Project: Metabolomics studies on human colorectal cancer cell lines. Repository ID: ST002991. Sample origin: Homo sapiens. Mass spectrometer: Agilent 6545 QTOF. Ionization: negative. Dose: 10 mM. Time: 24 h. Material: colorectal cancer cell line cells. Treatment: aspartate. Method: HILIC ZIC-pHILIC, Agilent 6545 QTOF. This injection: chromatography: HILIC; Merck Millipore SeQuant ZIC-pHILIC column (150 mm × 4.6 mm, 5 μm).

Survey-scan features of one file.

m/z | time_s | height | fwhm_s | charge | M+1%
173.093 | 626 | 1.1e4 | 28 | - | -
444.997 | 626 | 3.9e3 | 5 | - | -
173.109 | 626 | 4.9e3 | 30 | - | -
136.937 | 626 | 2.3e3 | 114 | - | -
247.457 | 627 | 3.0e3 | 5 | - | -
120.053 | 629 | 5.2e3 | 13 | - | -
138.019 | 629 | 2.5e3 | 64 | - | -
295.003 | 629 | 2.3e3 | 7 | - | -
138.000 | 630 | 2.6e3 | 14 | - | -
411.089 | 630 | 2.3e3 | 57 | - | -
560.899 | 631 | 8.6e3 | 30 | - | -
171.013 | 631 | 2.6e3 | 167 | - | -
469.945 | 632 | 3.2e3 | 194 | - | -
494.994 | 632 | 2.8e3 | 9 | - | -
373.104 | 632 | 2.2e3 | 97 | - | -
380.998 | 634 | 2.2e3 | 9 | - | -
312.172 | 635 | 2.3e3 | 67 | - | -
471.942 | 635 | 3.4e3 | 74 | - | -
353.101 | 635 | 2.4e3 | 60 | - | -
253.018 | 635 | 2.4e3 | 79 | - | -
164.035 | 636 | 2.8e3 | 26 | - | -
320.895 | 636 | 2.6e3 | 91 | - | -
336.898 | 639 | 3.1e3 | 85 | - | -
111.033 | 642 | 3.9e3 | 21 | - | -
416.111 | 643 | 4.3e3 | 9 | - | -
161.064 | 644 | 4.4e3 | 26 | - | -
306.076 | 644 | 2.6e3 | 20 | - | -
603.988 | 645 | 2.9e3 | 6 | - | -
98.037 | 645 | 2.8e3 | 21 | - | -
74.025 | 646 | 5.8e3 | 26 | - | -
306.057 | 647 | 5.6e3 | 24 | - | -
235.007 | 647 | 3.5e3 | 177 | - | -
111.020 | 647 | 6.8e3 | 28 | - | -
560.900 | 649 | 8.0e3 | 13 | - | -
373.083 | 649 | 3.1e3 | 17 | - | -
250.977 | 649 | 2.3e3 | 38 | - | -
248.055 | 649 | 2.2e3 | 14 | - | -
199.037 | 650 | 5.2e3 | 22 | - | -
98.025 | 650 | 4.0e3 | 24 | - | -
260.059 | 650 | 2.1e3 | 32 | - | -
116.035 | 651 | 6.8e3 | 24 | - | -
394.998 | 651 | 4.9e3 | 21 | - | -
326.031 | 651 | 3.2e3 | 231 | - | -
189.038 | 651 | 2.5e3 | 26 | - | -
188.035 | 651 | 5.3e3 | 126 | - | -
74.036 | 652 | 3.0e3 | 24 | - | -
416.112 | 653 | 4.2e3 | 6 | - | -
116.048 | 654 | 4.0e3 | 26 | - | -
199.055 | 654 | 3.0e3 | 23 | - | -
115.020 | 655 | 4.6e3 | 22 | - | -
281.003 | 655 | 4.0e3 | 213 | - | -
115.035 | 655 | 2.9e3 | 18 | - | -
352.158 | 656 | 2.7e3 | 13 | - | -
270.995 | 656 | 2.8e3 | 28 | - | -
603.986 | 656 | 2.6e3 | 4 | - | -
204.064 | 657 | 7.5e3 | 24 | - | -
338.058 | 657 | 6.1e3 | 31 | - | -
339.040 | 657 | 2.5e3 | 18 | - | -
237.143 | 658 | 1.1e4 | 164 | - | -
166.074 | 658 | 4.3e3 | 43 | - | -
494.995 | 658 | 3.1e3 | 9 | - | -
267.160 | 658 | 3.0e3 | 37 | - | -
391.122 | 658 | 2.8e3 | 24 | - | -
329.115 | 658 | 2.3e3 | 193 | - | -
270.976 | 659 | 5.1e3 | 29 | - | -
288.986 | 659 | 4.7e3 | 15 | - | -
147.060 | 660 | 6.6e3 | 25 | - | -
352.135 | 660 | 5.8e3 | 26 | - | -
418.099 | 660 | 3.6e3 | 5 | - | -
192.998 | 660 | 3.3e3 | 22 | - | -
325.204 | 660 | 2.8e3 | 20 | - | -
300.115 | 660 | 2.2e3 | 16 | - | -
186.046 | 660 | 9.3e3 | 18 | - | -
261.097 | 660 | 3.3e3 | 24 | - | -
270.036 | 660 | 2.9e3 | 16 | - | -
322.092 | 660 | 2.9e3 | 16 | - | -
135.046 | 661 | 8.2e3 | 22 | - | -
445.981 | 661 | 3.0e3 | 24 | - | -
247.457 | 661 | 2.7e3 | 6 | - | -
204.082 | 662 | 3.2e3 | 30 | - | -
310.028 | 662 | 2.2e3 | 30 | - | -
293.196 | 662 | 2.6e3 | 55 | - | -
352.157 | 663 | 2.7e3 | 5 | - | -
103.055 | 664 | 3.5e3 | 22 | - | -
96.978 | 664 | 3.0e3 | 72 | - | -
331.001 | 664 | 2.7e3 | 11 | - | -
92.026 | 664 | 2.9e3 | 26 | - | -
544.994 | 664 | 2.7e3 | 11 | - | -
416.112 | 665 | 3.6e3 | 25 | - | -
90.025 | 665 | 3.4e3 | 37 | - | -
189.076 | 665 | 2.5e3 | 21 | - | -
189.038 | 665 | 2.2e3 | 6 | - | -
338.036 | 666 | 1.2e4 | 31 | - | -
146.060 | 666 | 3.7e3 | 19 | - | -
248.053 | 666 | 2.3e3 | 11 | - | -
186.062 | 666 | 5.0e3 | 20 | - | -
223.039 | 666 | 2.8e3 | 18 | - | -
394.998 | 667 | 4.7e3 | 22 | - | -
188.041 | 668 | 4.8e3 | 18 | - | -
339.038 | 668 | 3.0e3 | 14 | - | -
